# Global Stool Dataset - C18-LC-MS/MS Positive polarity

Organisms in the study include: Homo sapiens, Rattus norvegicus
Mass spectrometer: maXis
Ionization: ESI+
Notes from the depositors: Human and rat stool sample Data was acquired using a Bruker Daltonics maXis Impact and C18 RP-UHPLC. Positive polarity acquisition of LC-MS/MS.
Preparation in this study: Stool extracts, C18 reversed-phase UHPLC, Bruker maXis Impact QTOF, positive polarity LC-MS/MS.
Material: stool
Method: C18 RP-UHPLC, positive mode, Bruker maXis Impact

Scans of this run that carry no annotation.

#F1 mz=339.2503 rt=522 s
#m/e	relative abundance
109.099	109
131.048	100
135.046	106
160.972	126
165.095	140
185.128	148
211.111	103
217.043	97
230.099	100
239.140	129
269.224	132
301.214	160
337.236	137
339.250	1000

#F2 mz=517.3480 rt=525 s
#m/e	relative abundance
121.099	170
125.097	134
149.098	185
184.073	423
187.145	117
206.081	155
215.178	171
227.138	199
245.152	143
255.179	146
295.144	127
405.299	126
515.330	602
517.348	1000

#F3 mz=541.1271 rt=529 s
#m/e	relative abundance
95.086	130
135.115	222
149.099	134
155.073	146
165.093	251
245.045	208
265.199	152
352.215	133
483.247	203
484.256	134
538.345	158
539.116	133
539.351	165
541.124	1000

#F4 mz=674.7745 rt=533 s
#m/e	relative abundance
194.026	257
287.138	403
297.123	493
298.128	273
312.146	337
313.154	901
380.659	151
427.177	161
440.189	1000
440.688	833
441.194	465
569.234	211
583.259	292
584.259	282

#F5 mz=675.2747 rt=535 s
#m/e	relative abundance
193.916	238
211.930	226
240.120	211
285.119	334
287.133	679
312.147	345
313.154	536
440.189	917
440.691	1000
441.186	238
458.319	211
481.259	283
583.251	325
585.266	270

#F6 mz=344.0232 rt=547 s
#m/e	relative abundance
176.139	35
219.077	40
254.046	54
268.028	93
275.002	693
276.003	83
276.999	388
278.001	38
302.996	90
304.993	68
309.050	40
317.013	36
330.996	35
344.024	1000

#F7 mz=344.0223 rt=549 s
#m/e	relative abundance
205.064	75
212.039	52
214.039	42
254.047	62
268.031	111
275.001	602
276.006	165
276.998	224
290.036	47
301.987	41
302.994	68
304.999	42
331.009	56
344.023	1000

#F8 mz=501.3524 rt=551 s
#m/e	relative abundance
109.098	199
121.099	134
124.039	230
147.115	127
149.094	137
151.114	160
167.109	181
173.133	160
184.071	169
203.183	181
345.174	192
483.313	187
499.373	418
501.354	1000

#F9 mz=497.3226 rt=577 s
#m/e	relative abundance
107.085	41
119.085	54
121.103	77
157.101	38
173.131	52
177.164	41
179.072	71
205.118	49
337.024	46
338.022	54
339.025	44
495.313	44
495.348	50
497.322	1000

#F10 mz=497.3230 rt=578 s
#m/e	relative abundance
119.084	70
147.114	73
159.112	79
165.091	106
173.129	59
192.101	64
221.160	91
297.211	66
304.029	62
320.021	63
337.019	98
337.213	63
495.320	62
497.321	1000

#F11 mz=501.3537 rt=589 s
#m/e	relative abundance
119.085	65
145.110	44
157.099	44
185.133	45
210.892	44
211.007	44
217.109	45
220.065	44
239.152	48
294.166	47
301.159	53
483.332	69
499.338	1000
501.352	920

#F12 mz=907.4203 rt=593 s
#m/e	relative abundance
313.153	308
464.182	347
519.256	395
587.291	326
601.269	562
602.266	390
613.297	442
647.281	324
715.328	356
752.320	685
871.395	388
889.414	1000
890.418	519
907.416	442

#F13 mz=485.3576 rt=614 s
#m/e	relative abundance
109.102	234
123.079	321
135.121	136
145.102	192
147.114	173
157.101	170
163.145	173
165.084	197
173.129	143
176.137	134
189.158	193
230.203	197
441.367	158
485.359	1000

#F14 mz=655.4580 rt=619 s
#m/e	relative abundance
199.025	44
299.114	44
335.171	42
336.184	53
337.182	753
338.185	134
339.182	60
353.196	93
354.196	63
355.193	1000
356.195	176
357.196	71
373.199	85
655.459	55

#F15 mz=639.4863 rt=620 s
#m/e	relative abundance
160.975	71
321.209	242
322.214	95
333.138	61
339.220	920
340.223	242
341.227	94
357.231	1000
358.235	263
375.241	347
376.245	98
595.399	61
637.422	61
639.485	219

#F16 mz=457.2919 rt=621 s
#m/e	relative abundance
137.096	94
165.090	1000
166.093	72
175.147	33
205.123	50
357.232	53
439.281	67
457.292	943

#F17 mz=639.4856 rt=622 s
#m/e	relative abundance
263.236	59
321.209	226
322.219	62
337.180	89
337.233	58
339.220	990
340.225	146
355.184	69
357.230	1000
358.234	245
375.241	274
376.247	55
637.398	71
639.489	129

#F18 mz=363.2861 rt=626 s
#m/e	relative abundance
105.065	124
133.101	126
135.112	118
138.134	122
148.088	152
155.087	132
179.149	168
181.099	144
206.150	130
213.167	179
237.102	154
291.693	130
292.022	142
363.286	1000

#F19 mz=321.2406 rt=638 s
#m/e	relative abundance
133.102	100
145.059	110
145.100	94
148.122	112
149.133	104
151.122	100
173.133	152
175.070	122
180.119	113
180.997	105
223.030	102
269.227	122
305.246	96
321.239	1000

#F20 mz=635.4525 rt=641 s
#m/e	relative abundance
275.040	137
321.236	176
322.246	237
335.126	196
337.205	421
355.215	1000
355.263	163
356.220	200
371.184	194
373.227	284
374.226	204
632.441	156
633.413	380
635.449	345

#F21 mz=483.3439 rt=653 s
#m/e	relative abundance
107.084	99
123.117	110
149.130	94
161.099	132
164.147	95
165.089	127
187.157	116
215.031	144
219.181	107
277.217	96
319.264	175
335.282	98
481.352	193
483.342	1000

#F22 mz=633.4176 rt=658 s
#m/e	relative abundance
91.049	140
95.084	172
145.068	155
214.105	153
277.137	179
277.192	151
291.235	146
337.239	202
350.157	136
381.187	175
575.401	241
613.431	170
631.451	326
633.418	1000

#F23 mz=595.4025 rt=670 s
#m/e	relative abundance
136.116	88
203.153	96
259.244	96
301.145	103
317.177	1000
318.181	185
319.161	117
335.190	368
336.196	139
339.185	93
343.155	211
344.167	195
593.363	93
593.406	118

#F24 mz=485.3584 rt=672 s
#m/e	relative abundance
93.069	84
105.075	54
133.100	62
173.129	54
189.163	119
205.184	55
261.146	53
269.238	65
322.285	53
330.336	54
333.084	57
366.176	55
483.339	120
485.357	1000

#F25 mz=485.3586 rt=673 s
#m/e	relative abundance
95.084	138
113.026	79
117.076	85
177.161	77
180.100	126
197.195	84
217.015	89
225.181	104
265.211	81
296.691	80
303.230	78
321.277	85
332.185	77
485.358	1000

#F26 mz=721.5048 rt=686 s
#m/e	relative abundance
140.069	99
144.079	93
147.122	84
149.079	88
225.110	90
235.172	95
247.066	93
293.228	90
307.292	114
348.139	84
378.334	96
391.184	106
443.337	90
721.505	1000

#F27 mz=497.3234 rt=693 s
#m/e	relative abundance
97.102	77
149.130	67
155.009	75
177.175	69
204.089	70
232.073	66
296.103	66
326.066	68
337.696	73
354.210	73
357.799	75
377.116	77
495.312	70
497.323	1000

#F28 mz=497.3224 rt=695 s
#m/e	relative abundance
133.099	114
168.061	128
209.146	123
238.187	195
267.173	118
287.071	149
305.191	119
319.161	160
341.355	114
343.181	112
346.276	118
368.328	147
480.300	126
497.320	1000

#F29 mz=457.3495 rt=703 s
#m/e	relative abundance
124.118	94
133.113	93
137.129	157
149.131	97
153.069	93
162.962	122
164.085	98
165.094	341
187.021	101
233.082	100
294.132	90
413.266	102
420.821	93
457.351	1000

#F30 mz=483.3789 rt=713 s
#m/e	relative abundance
65.049	92
125.098	86
135.120	145
140.072	161
173.132	97
185.090	91
232.117	88
241.073	88
302.102	96
319.253	91
322.283	193
349.988	86
428.020	96
483.378	1000

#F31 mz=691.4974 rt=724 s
#m/e	relative abundance
151.150	89
175.094	70
206.120	65
365.180	64
371.337	79
373.128	71
373.301	64
419.273	78
485.365	68
527.354	77
551.138	75
600.474	69
689.500	136
691.495	1000

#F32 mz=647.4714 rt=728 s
#m/e	relative abundance
193.096	70
199.782	71
219.093	72
283.188	71
285.172	73
321.238	90
322.251	71
331.139	128
343.235	70
351.161	81
351.258	89
354.660	73
526.246	111
647.472	1000

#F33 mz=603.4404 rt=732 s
#m/e	relative abundance
151.074	135
152.048	131
152.114	131
214.126	143
264.051	147
293.230	145
310.156	163
315.133	200
340.214	139
349.189	167
463.834	153
588.204	137
601.411	153
603.441	1000

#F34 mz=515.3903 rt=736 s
#m/e	relative abundance
133.053	130
149.094	104
172.996	107
215.180	155
225.118	110
225.175	109
313.959	114
355.266	114
370.188	101
393.341	115
453.265	101
471.330	101
513.362	120
515.392	1000

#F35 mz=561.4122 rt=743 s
#m/e	relative abundance
147.118	242
148.125	109
277.139	117
281.173	223
283.185	158
309.205	309
311.218	120
335.219	151
337.235	334
338.240	131
339.248	242
340.241	116
559.396	309
561.410	1000

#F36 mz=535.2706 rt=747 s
#m/e	relative abundance
203.186	46
307.109	66
314.155	58
329.008	58
375.377	50
395.109	46
435.253	113
436.257	49
447.219	88
506.233	47
507.276	198
508.278	47
516.275	46
535.270	1000

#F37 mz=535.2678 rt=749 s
#m/e	relative abundance
283.195	21
419.229	21
433.202	36
435.253	61
446.923	22
447.213	79
448.218	25
462.238	26
506.226	37
507.274	170
508.278	52
509.285	32
533.418	22
535.271	1000

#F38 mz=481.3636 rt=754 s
#m/e	relative abundance
107.098	47
172.085	47
187.012	50
193.901	49
204.922	51
223.196	48
274.931	68
298.930	52
305.179	53
366.077	51
390.783	46
446.183	53
479.348	49
481.362	1000

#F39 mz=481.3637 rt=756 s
#m/e	relative abundance
98.972	94
134.101	94
135.079	86
145.102	120
156.022	108
197.119	86
212.071	100
228.180	94
240.903	97
257.025	97
324.968	92
335.989	95
479.310	120
481.363	1000

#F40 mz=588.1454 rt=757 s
#m/e	relative abundance
189.106	322
190.110	298
275.140	1000
276.143	481
286.130	274
287.004	362
289.005	279
299.138	388
302.013	398
337.235	252
343.164	688
544.140	293
585.427	343
588.141	707

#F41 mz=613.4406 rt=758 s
#m/e	relative abundance
101.041	100
137.131	105
165.126	108
251.125	141
263.235	144
279.231	251
279.236	140
317.211	148
319.222	217
333.201	139
335.218	104
337.236	134
611.424	446
613.442	1000

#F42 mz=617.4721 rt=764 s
#m/e	relative abundance
212.028	84
321.240	97
331.950	81
337.240	122
395.965	85
413.974	106
540.008	114
598.445	83
599.477	89
600.479	96
614.440	154
614.540	103
615.457	1000
617.469	677

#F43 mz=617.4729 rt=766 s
#m/e	relative abundance
149.130	115
281.249	117
293.220	125
317.204	150
321.239	170
335.219	115
337.232	242
540.000	269
599.466	124
600.468	154
600.495	133
614.439	121
615.460	1000
617.473	913

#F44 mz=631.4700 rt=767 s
#m/e	relative abundance
121.102	146
125.089	107
161.130	169
162.129	98
197.127	100
261.226	100
277.212	101
335.212	116
351.138	103
351.249	175
557.356	107
629.461	114
629.535	132
631.466	1000

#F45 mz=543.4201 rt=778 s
#m/e	relative abundance
107.085	98
128.077	119
132.092	123
155.987	104
157.084	94
187.146	119
241.138	102
269.914	94
302.019	133
321.224	110
326.978	99
385.313	104
541.378	94
543.419	1000

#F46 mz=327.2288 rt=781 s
#m/e	relative abundance
107.061	80
124.082	80
161.131	81
210.863	76
210.882	80
212.124	87
212.877	87
220.870	178
233.902	96
235.908	82
261.897	134
325.212	205
325.247	96
327.229	1000

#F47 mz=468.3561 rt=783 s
#m/e	relative abundance
165.091	81
172.145	53
174.991	48
186.064	174
187.069	91
201.045	47
246.142	51
303.967	48
305.277	81
306.292	58
377.024	48
426.311	57
466.342	63
468.357	1000

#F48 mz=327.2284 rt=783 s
#m/e	relative abundance
92.933	73
102.091	79
128.109	85
155.006	73
157.990	75
170.026	78
174.954	73
199.886	76
213.883	84
246.876	84
254.914	73
283.278	75
325.208	117
327.228	1000

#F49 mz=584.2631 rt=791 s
#m/e	relative abundance
227.117	41
286.131	171
287.135	46
297.123	45
299.139	1000
300.142	187
301.149	35
584.261	50

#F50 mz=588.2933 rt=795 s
#m/e	relative abundance
288.146	227
289.150	45
299.138	171
300.141	45
301.155	1000
302.158	169
588.291	31

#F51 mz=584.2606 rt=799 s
#m/e	relative abundance
211.086	40
255.108	36
271.141	32
273.125	81
285.122	38
286.132	122
287.000	34
287.139	37
288.146	408
299.138	1000
300.143	179
301.155	941
302.157	96
464.216	45

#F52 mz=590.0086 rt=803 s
#m/e	relative abundance
238.052	220
240.053	212
259.007	364
260.001	218
273.024	218
287.022	794
288.148	211
289.024	325
290.017	218
301.154	1000
318.009	997
320.005	560
444.051	595
446.055	258

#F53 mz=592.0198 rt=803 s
#m/e	relative abundance
238.056	173
273.020	139
287.024	317
289.023	173
301.154	183
318.007	763
320.005	467
321.007	129
330.010	152
343.164	205
444.055	229
446.054	184
590.023	621
592.019	1000

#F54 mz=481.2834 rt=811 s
#m/e	relative abundance
125.098	112
169.987	130
177.090	114
191.110	114
242.204	109
299.141	111
327.239	105
341.032	112
345.186	109
390.846	107
397.230	112
407.199	112
438.263	109
481.283	1000

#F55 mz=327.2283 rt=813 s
#m/e	relative abundance
115.960	121
124.086	74
165.113	72
184.205	91
187.976	81
206.862	65
209.129	66
215.885	86
220.865	76
231.176	65
233.902	65
261.889	80
325.214	132
327.229	1000

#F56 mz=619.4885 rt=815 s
#m/e	relative abundance
125.991	129
337.234	120
339.250	512
340.253	161
393.970	222
413.974	179
455.987	257
475.995	181
477.989	273
540.005	1000
541.002	123
558.015	428
617.474	491
619.490	384

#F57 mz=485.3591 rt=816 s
#m/e	relative abundance
108.046	64
171.069	86
192.040	59
219.077	58
223.113	91
223.202	60
294.972	63
315.150	65
316.136	81
343.235	62
415.192	60
447.377	62
479.983	66
485.358	1000

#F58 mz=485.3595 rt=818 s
#m/e	relative abundance
151.074	120
184.888	126
218.206	107
318.232	120
327.244	130
336.146	109
344.222	106
383.065	107
385.336	113
395.244	109
483.370	157
483.403	120
483.414	119
485.357	1000

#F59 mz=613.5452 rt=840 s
#m/e	relative abundance
97.063	119
123.114	119
189.155	130
207.036	121
280.116	130
300.056	123
314.285	187
318.012	148
343.224	121
356.073	125
369.260	125
577.737	123
611.363	125
613.546	1000

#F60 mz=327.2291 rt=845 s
#m/e	relative abundance
142.998	98
157.987	82
165.114	71
215.887	105
221.877	71
230.238	77
233.896	138
234.989	72
256.885	80
259.924	71
263.048	78
263.895	71
325.216	202
327.228	1000
